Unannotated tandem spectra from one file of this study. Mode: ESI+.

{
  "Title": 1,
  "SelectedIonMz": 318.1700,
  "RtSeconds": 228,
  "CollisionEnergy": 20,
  "mz": [116.070,125.023,140.034,141.052,142.049,143.034,155.070,156.076,164.070,185.984,220.977,221.985,238.986,245.117,256.997,299.996,301.167,318.170],
  "abundance": [0.8,0.7,0.8,1.5,3.2,1.8,0.7,0.6,0.7,0.9,6.7,0.6,3.0,0.9,0.7,0.9,3.9,100.0]
}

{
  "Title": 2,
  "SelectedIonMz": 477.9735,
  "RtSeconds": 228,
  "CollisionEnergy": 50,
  "mz": [90.947,132.958,144.958,150.055,156.958,168.958,174.968,184.953,186.968,205.990,211.107,220.977,221.984,224.000,239.995,248.969,263.995,275.995],
  "abundance": [18.1,13.4,18.5,19.8,17.0,53.5,15.0,18.0,21.5,24.0,8.2,8.8,100.0,10.4,59.3,14.4,22.8,19.7]
}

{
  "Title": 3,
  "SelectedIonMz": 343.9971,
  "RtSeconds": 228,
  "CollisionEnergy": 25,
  "mz": [148.111,149.114,167.055,182.080,223.013,241.024,259.034,302.970,320.981,321.984,338.992],
  "abundance": [2.7,3.6,2.4,2.3,29.4,40.7,11.7,16.6,100.0,3.6,15.0]
}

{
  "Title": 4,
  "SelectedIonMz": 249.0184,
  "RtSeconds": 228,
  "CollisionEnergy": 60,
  "mz": [56.965,83.976,95.013,101.986,106.980,108.045,115.970,119.997,124.991,133.991,143.002,152.002,152.986,155.002,161.012,170.013,170.997,182.012],
  "abundance": [100.0,47.2,4.5,27.5,4.1,9.9,5.5,15.1,13.0,12.3,21.3,37.0,18.6,6.5,10.5,11.0,15.9,4.7]
}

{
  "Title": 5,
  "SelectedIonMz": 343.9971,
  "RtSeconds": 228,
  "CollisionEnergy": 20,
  "mz": [149.114,167.055,223.013,241.024,259.034,302.970,320.981,321.984,338.992],
  "abundance": [2.1,2.1,5.6,9.5,2.5,11.7,100.0,3.8,19.0]
}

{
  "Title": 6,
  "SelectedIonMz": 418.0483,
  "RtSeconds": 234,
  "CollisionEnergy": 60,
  "mz": [56.965,84.081,97.991,116.002,134.012,134.060,190.018,206.013,208.028,224.023,226.039,287.985,305.995],
  "abundance": [2.3,2.1,3.2,8.4,6.3,3.1,4.1,3.5,100.0,2.4,40.8,11.6,2.6]
}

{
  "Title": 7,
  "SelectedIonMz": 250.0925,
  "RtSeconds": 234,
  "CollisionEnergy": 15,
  "mz": [136.061,250.092],
  "abundance": [100.0,63.2]
}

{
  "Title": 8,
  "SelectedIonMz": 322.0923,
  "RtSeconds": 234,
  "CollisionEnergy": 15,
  "mz": [72.910,85.028,113.023,117.085,125.023,146.060,155.894,176.853,178.227,202.218,222.004,224.022,239.848,242.032,266.033,269.064,314.130,322.091],
  "abundance": [2.5,3.3,2.6,3.4,7.2,100.0,2.7,2.5,2.8,2.4,2.5,4.3,2.5,3.8,3.9,3.4,2.4,74.7]
}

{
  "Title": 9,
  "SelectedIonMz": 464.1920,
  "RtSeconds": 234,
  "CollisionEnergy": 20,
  "mz": [287.985,288.160,385.071,464.192],
  "abundance": [0.5,7.5,0.8,100.0]
}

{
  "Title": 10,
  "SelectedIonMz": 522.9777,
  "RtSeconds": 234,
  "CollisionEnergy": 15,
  "mz": [275.991,443.020,461.030,522.977],
  "abundance": [7.1,100.0,5.8,59.6]
}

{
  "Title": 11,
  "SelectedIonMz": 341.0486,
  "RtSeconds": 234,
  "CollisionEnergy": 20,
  "mz": [164.071,165.016,165.074,181.011,188.970,199.022,206.980,227.980,228.987,244.982,268.982,280.982,282.998,286.993,298.992,308.977,310.992,341.049],
  "abundance": [6.8,100.0,8.5,4.2,3.4,17.1,4.2,3.5,3.6,10.2,24.3,29.2,5.1,6.9,7.5,3.9,3.2,51.3]
}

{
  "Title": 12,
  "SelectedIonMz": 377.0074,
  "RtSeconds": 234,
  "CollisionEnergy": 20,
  "mz": [147.077,148.080,230.964,237.019,248.974,255.029,255.989,271.023,272.986,273.040,274.000,274.954,290.996,292.964,298.965,316.975,334.986,352.997],
  "abundance": [18.9,8.7,7.1,10.1,12.7,23.3,7.6,4.8,14.4,4.6,15.4,12.5,12.5,11.3,21.9,41.6,100.0,31.4]
}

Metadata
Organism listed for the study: Homo sapiens
Dataset: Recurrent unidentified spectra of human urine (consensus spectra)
